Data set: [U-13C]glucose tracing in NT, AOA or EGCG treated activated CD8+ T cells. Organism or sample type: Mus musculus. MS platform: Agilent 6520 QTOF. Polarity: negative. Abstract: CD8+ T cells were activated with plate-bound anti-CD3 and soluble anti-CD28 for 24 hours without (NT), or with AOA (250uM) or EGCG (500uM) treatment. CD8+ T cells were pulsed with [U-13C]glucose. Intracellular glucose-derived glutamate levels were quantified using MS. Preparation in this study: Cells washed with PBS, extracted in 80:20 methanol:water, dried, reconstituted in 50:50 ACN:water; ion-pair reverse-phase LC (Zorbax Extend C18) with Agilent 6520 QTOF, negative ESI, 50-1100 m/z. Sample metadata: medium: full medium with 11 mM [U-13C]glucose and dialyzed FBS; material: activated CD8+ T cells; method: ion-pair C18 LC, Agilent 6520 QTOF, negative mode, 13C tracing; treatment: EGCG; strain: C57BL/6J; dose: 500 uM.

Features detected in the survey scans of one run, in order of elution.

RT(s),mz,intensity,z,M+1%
391,390.901,1.3e3,-,-
391,322.913,2.9e3,-,-
391,156.925,1.8e3,-,-
391,102.957,2.1e3,-,-
391,134.865,1.9e3,-,-
391,536.788,1.4e3,-,-
391,342.873,1.4e3,-,-
391,222.916,1.2e3,-,-
392,957.969,2.9e3,1,24
392,274.887,1.8e3,-,-
392,394.847,1.7e3,-,-
392,132.946,1.5e3,-,-
392,132.867,1.9e3,-,-
392,416.828,1.3e3,-,-
393,295.077,3.2e3,-,-
393,194.029,2.9e3,-,-
393,111.019,2.7e3,-,-
393,196.035,2.7e3,-,-
393,647.860,1.9e3,-,-
393,767.815,1.3e3,-,-
393,296.083,1.1e3,-,-
394,407.945,4.4e3,1,17
394,527.903,2.7e3,1,16
394,179.055,1.5e3,-,-
394,217.039,1.4e3,-,-
394,625.879,1.4e3,-,-
394,112.023,1.3e3,-,-
394,387.970,3.7e3,-,-
394,271.022,2.3e3,-,-
394,204.003,1.8e3,-,-
394,437.044,1.7e3,-,-
394,217.043,1.6e3,-,-
394,529.911,1.5e3,1,49
394,197.038,1.3e3,-,-
394,410.960,1.2e3,-,-
394,505.921,3.9e3,1,16
394,457.021,2.7e3,1,25
394,271.019,2.4e3,-,-
394,389.976,1.8e3,-,-
394,216.039,1.8e3,-,-
394,168.028,1.5e3,-,-
394,578.986,1.4e3,-,-
394,479.002,1.3e3,-,-
394,363.981,1.3e3,-,-
394,457.017,2.4e3,1,39
394,435.037,2.2e3,1,26
394,409.951,1.9e3,-,-
394,507.928,1.9e3,-,-
394,461.034,1.9e3,-,-
394,388.976,1.8e3,-,-
394,576.979,1.5e3,1,33
394,323.106,1.5e3,-,-
394,290.997,1.4e3,-,-
394,460.031,1.4e3,-,-
394,359.044,1.2e3,-,-
394,345.094,1.2e3,-,-
394,580.997,1.1e3,1,54
394,321.100,4.3e3,-,-
394,337.061,4.3e3,1,28
394,339.070,3.6e3,-,-
394,249.038,3.3e3,-,-
394,322.104,3.2e3,-,-
394,289.994,2.9e3,-,-
394,105.066,2.8e3,-,-
394,341.076,2.6e3,-,-
394,459.028,2.4e3,-,-
394,340.074,2.4e3,-,-
394,361.055,1.5e3,-,-
394,133.051,1.2e3,-,-
394,439.050,1.2e3,-,-
395,104.063,3.7e3,-,-
395,106.069,1.7e3,-,-
395,152.062,1.2e3,-,-
395,131.046,3.8e3,-,-
395,132.049,3.6e3,-,-
395,567.976,2.6e3,1,21
395,499.099,1.9e3,-,-
395,550.002,1.4e3,-,-
395,501.108,1.2e3,-,-
395,450.023,3.3e3,1,44
395,329.059,3.1e3,-,-
395,497.093,1.6e3,-,-
396,332.071,2.9e3,-,-
396,777.081,1.8e3,1,47
396,663.142,2.9e3,1,60
396,779.088,2.5e3,1,59
396,757.105,2.2e3,1,59
396,681.110,1.7e3,1,56
396,408.062,1.6e3,-,-
396,679.105,1.3e3,-,-
396,877.063,1.1e3,-,-
396,274.096,1.5e3,-,-
396,333.074,1.3e3,-,-
396,432.053,1.2e3,-,-
396,314.095,1.2e3,-,-
396,288.066,1.1e3,-,-
396,761.117,1.1e3,-,-
396,404.053,4.5e3,1,28
396,406.060,3.2e3,-,-
396,272.089,2.0e3,-,-
396,755.098,1.7e3,1,42
396,783.095,1.3e3,1,57
396,782.099,1.2e3,-,-
397,386.086,2.7e3,-,-
397,408.067,1.6e3,-,-
397,387.090,1.5e3,-,-
397,550.008,1.5e3,-,-
397,643.971,1.2e3,-,-
398,548.000,3.1e3,1,44
398,665.955,2.2e3,-,-
398,667.959,1.9e3,1,40
398,385.962,1.6e3,-,-
398,785.910,1.3e3,-,-
398,283.053,1.7e3,-,-
398,554.822,3.6e3,-,-
399,576.803,3.9e3,-,-
399,203.066,2.4e3,-,-
399,74.025,2.4e3,-,-
399,674.782,1.7e3,-,-
399,816.721,1.5e3,-,-
399,119.047,1.5e3,-,-
399,318.878,1.3e3,-,-
399,259.090,3.8e3,-,-
399,357.968,3.4e3,-,-
399,305.997,2.5e3,-,-
399,176.008,2.6e3,-,-
399,477.926,2.2e3,-,-
399,223.049,1.3e3,-,-
399,499.907,1.2e3,-,-
399,299.068,1.7e3,-,-
399,718.745,1.6e3,-,-
399,254.024,1.3e3,-,-
400,478.827,2.7e3,-,-
400,274.889,1.3e3,-,-
400,620.766,1.1e3,-,-
400,352.901,1.2e3,-,-
400,134.866,1.5e3,-,-
400,232.944,3.2e3,-,-
400,254.925,2.3e3,-,-
400,132.867,1.6e3,-,-
400,306.899,1.4e3,-,-
401,154.928,3.8e3,-,-
401,284.916,3.8e3,-,-
401,598.786,2.5e3,-,-
401,347.930,1.2e3,-,-
401,696.763,2.5e3,-,-
401,102.956,1.7e3,-,-
401,274.886,1.2e3,-,-
401,394.847,1.1e3,-,-
401,98.973,1.1e3,-,-
401,108.012,3.4e3,-,-
401,156.925,1.4e3,-,-
401,180.973,1.4e3,-,-
401,310.091,1.6e3,-,-
402,248.971,2.9e3,-,-
402,227.972,2.3e3,-,-
402,124.007,1.2e3,-,-
402,283.054,1.6e3,-,-
402,226.981,1.4e3,-,-
402,132.945,1.6e3,-,-
403,69.069,1.2e3,-,-
403,195.032,4.4e3,-,-
403,349.964,1.2e3,-,-
404,273.970,2.3e3,-,-
404,194.029,2.3e3,-,-
404,309.073,1.4e3,-,-
404,200.018,2.4e3,-,-
404,491.906,2.0e3,-,-
404,374.957,1.6e3,-,-
404,267.072,1.6e3,-,-
404,412.027,1.4e3,-,-
404,231.010,2.9e3,-,-
404,364.118,1.4e3,1,21
404,366.124,1.1e3,1,36
405,234.020,1.8e3,-,-
405,218.034,1.3e3,-,-
405,493.912,1.3e3,-,-
405,433.005,1.2e3,-,-
405,252.992,4.1e3,-,-
405,373.954,2.7e3,-,-
405,447.084,2.3e3,-,-
405,90.047,4.1e3,-,-
405,446.082,2.3e3,-,-
405,116.016,2.2e3,-,-
405,445.078,2.1e3,-,-
405,430.999,1.8e3,-,-
405,91.051,1.7e3,-,-
405,71.014,1.2e3,-,-
405,410.018,3.1e3,-,-
405,294.073,2.5e3,1,29
405,393.929,2.0e3,-,-
405,309.032,1.9e3,-,-
405,432.002,1.6e3,-,-
405,333.021,1.2e3,-,-
406,117.013,3.7e3,-,-
406,114.017,3.0e3,-,-
406,118.016,2.3e3,-,-
406,444.076,2.1e3,-,-
406,312.042,1.9e3,-,-
406,428.994,1.7e3,1,45
406,442.069,1.4e3,-,-
406,371.947,4.4e3,1,32
406,233.016,4.2e3,-,-
406,89.044,4.0e3,-,-
406,409.015,3.6e3,-,-
406,256.002,2.6e3,-,-
406,137.044,2.4e3,-,-
406,311.038,2.3e3,-,-
406,408.011,1.8e3,-,-
406,448.087,1.6e3,-,-
406,313.047,1.1e3,-,-
406,407.009,3.4e3,-,-
406,411.022,2.7e3,-,-
406,314.118,1.3e3,-,-
406,331.014,1.2e3,-,-
407,196.036,2.1e3,-,-
407,349.967,1.4e3,-,-
407,202.024,1.2e3,-,-
408,374.959,1.6e3,-,-
408,221.998,1.3e3,-,-
408,189.988,1.2e3,-,-
408,114.999,1.3e3,-,-
409,134.867,1.4e3,-,-
409,957.969,2.6e3,-,-
409,232.943,2.0e3,-,-
409,284.916,1.7e3,-,-
410,198.917,2.7e3,-,-
410,119.035,1.3e3,-,-
410,132.868,1.5e3,-,-
410,154.928,2.8e3,-,-
410,221.051,1.4e3,-,-
411,226.983,1.3e3,-,-
411,330.062,1.3e3,-,-
411,426.035,2.5e3,-,-
411,428.041,1.5e3,-,-
411,210.028,1.5e3,-,-
411,333.008,1.3e3,-,-
412,261.072,2.4e3,-,-
412,328.058,1.6e3,-,-
412,300.091,1.2e3,-,-
412,192.059,2.8e3,-,-
412,311.094,2.4e3,-,-
412,300.084,1.4e3,-,-
412,381.098,1.2e3,-,-
412,384.979,4.1e3,-,-
412,171.005,2.6e3,-,-
412,371.071,2.0e3,-,-
412,205.017,1.8e3,-,-
412,124.007,1.1e3,-,-
412,181.038,3.4e3,-,-
412,233.077,3.1e3,1,12
412,553.030,2.0e3,-,-
412,601.122,1.6e3,-,-
412,183.035,1.3e3,-,-
412,242.080,1.2e3,-,-
413,248.054,3.0e3,-,-
413,109.041,2.8e3,-,-
413,149.074,1.6e3,-,-
413,649.216,1.3e3,-,-
413,148.071,2.0e3,-,-
413,101.072,1.3e3,-,-
413,525.101,2.9e3,-,-
413,573.194,2.9e3,-,-
413,574.187,2.5e3,-,-
413,544.174,2.3e3,1,37
413,546.181,1.8e3,1,35
413,295.049,1.6e3,-,-
413,485.200,1.2e3,-,-
413,665.224,1.8e3,-,-
413,576.191,1.6e3,1,46
413,1017.332,1.9e3,-,-
415,107.045,1.8e3,-,-
415,74.025,1.3e3,-,-
415,427.149,1.6e3,-,-
418,343.994,1.5e3,1,28
418,409.103,2.4e3,-,-
418,513.146,2.4e3,1,24
419,247.055,2.2e3,-,-
419,247.058,2.0e3,-,-
421,1017.335,2.8e3,1,49
421,114.018,3.4e3,-,-
421,285.081,2.9e3,-,-
421,651.206,1.8e3,1,26
421,251.058,1.3e3,-,-
421,545.169,1.3e3,-,-
422,199.033,3.1e3,-,-
422,251.003,2.8e3,-,-
422,500.176,1.3e3,-,-
422,174.016,1.4e3,-,-
422,754.279,1.4e3,1,30
422,367.061,2.3e3,-,-
422,591.246,1.5e3,-,-
422,387.114,1.2e3,-,-
423,602.181,4.1e3,1,28
423,341.108,1.3e3,-,-
423,605.190,2.2e3,1,19
423,559.203,2.1e3,1,31
423,402.164,1.4e3,1,26
424,819.311,3.1e3,1,29
424,871.279,2.7e3,1,28
424,816.306,2.0e3,1,35
424,868.277,1.6e3,1,34
424,822.324,1.6e3,-,-
424,809.285,1.3e3,1,31
424,611.173,1.2e3,-,-
424,373.095,4.4e3,-,-
424,425.066,1.8e3,-,-
424,360.060,1.4e3,-,-
424,371.091,1.3e3,1,35
424,734.133,1.2e3,-,-
425,422.058,2.7e3,-,-
425,452.050,1.2e3,-,-
425,474.029,1.6e3,-,-
426,323.032,2.0e3,-,-
427,180.973,1.2e3,-,-
427,194.946,3.8e3,-,-
427,176.935,2.2e3,-,-
427,216.926,3.7e3,-,-
428,232.944,1.6e3,-,-
428,273.985,1.2e3,-,-
428,252.003,2.1e3,-,-
428,252.060,1.2e3,-,-
428,336.884,1.2e3,-,-
428,222.015,1.2e3,-,-
429,154.927,2.7e3,-,-
429,198.917,1.4e3,-,-
429,226.979,1.4e3,-,-
429,314.904,1.4e3,-,-
429,69.069,1.2e3,-,-
429,248.967,3.5e3,-,-
429,221.052,1.7e3,-,-
429,134.865,1.1e3,-,-
430,389.125,2.1e3,-,-
430,467.143,1.6e3,-,-
431,412.037,1.7e3,-,-
431,234.028,1.6e3,-,-
431,275.105,1.2e3,-,-
431,350.027,1.2e3,-,-
431,272.005,1.1e3,-,-
431,334.006,3.2e3,-,-
432,337.017,1.4e3,-,-
432,454.095,1.3e3,-,-
432,285.046,2.0e3,-,-
432,272.008,1.3e3,-,-
432,612.169,2.0e3,-,-
432,429.103,1.7e3,-,-
432,432.113,1.7e3,-,-
432,315.034,2.8e3,-,-
432,495.088,2.4e3,-,-
432,234.028,1.8e3,-,-
432,291.077,1.7e3,-,-
433,475.147,3.2e3,1,13
433,296.051,3.1e3,-,-
433,861.222,1.5e3,1,25
433,615.180,1.4e3,-,-
433,498.098,1.1e3,-,-
433,122.985,1.4e3,-,-
433,763.245,1.5e3,-,-
433,799.244,1.6e3,-,-
434,313.134,4.4e3,-,-
434,777.261,3.7e3,1,32
434,1012.297,1.3e3,1,40
434,584.167,2.3e3,-,-
434,767.234,1.3e3,1,34
434,662.181,1.2e3,-,-
434,646.167,4.5e3,1,24
434,829.233,2.6e3,-,-
434,134.037,1.9e3,-,-
434,420.157,1.7e3,-,-
434,616.178,2.3e3,1,27
434,531.088,1.8e3,-,-
434,744.143,1.3e3,-,-
434,714.156,1.2e3,-,-
435,501.099,2.2e3,1,19
435,234.028,1.5e3,-,-
435,135.039,1.3e3,-,-
435,766.124,1.2e3,-,-
435,348.022,1.4e3,-,-
436,583.057,1.5e3,-,-
436,553.066,1.2e3,-,-
437,399.993,1.6e3,-,-
438,102.957,2.1e3,-,-
438,248.967,3.3e3,-,-
438,239.033,2.0e3,-,-
438,232.944,1.2e3,-,-
439,226.984,1.1e3,-,-
440,216.926,2.0e3,-,-
440,154.927,1.7e3,-,-
441,193.060,2.0e3,-,-
441,443.036,1.4e3,-,-
441,276.084,1.2e3,-,-
442,231.081,3.6e3,-,-
442,377.084,2.3e3,-,-
442,132.030,3.4e3,-,-
442,367.105,3.0e3,1,23
442,357.946,1.6e3,-,-
442,359.118,1.2e3,-,-
442,191.019,2.9e3,1,17
442,193.027,2.7e3,-,-
442,221.052,1.9e3,-,-
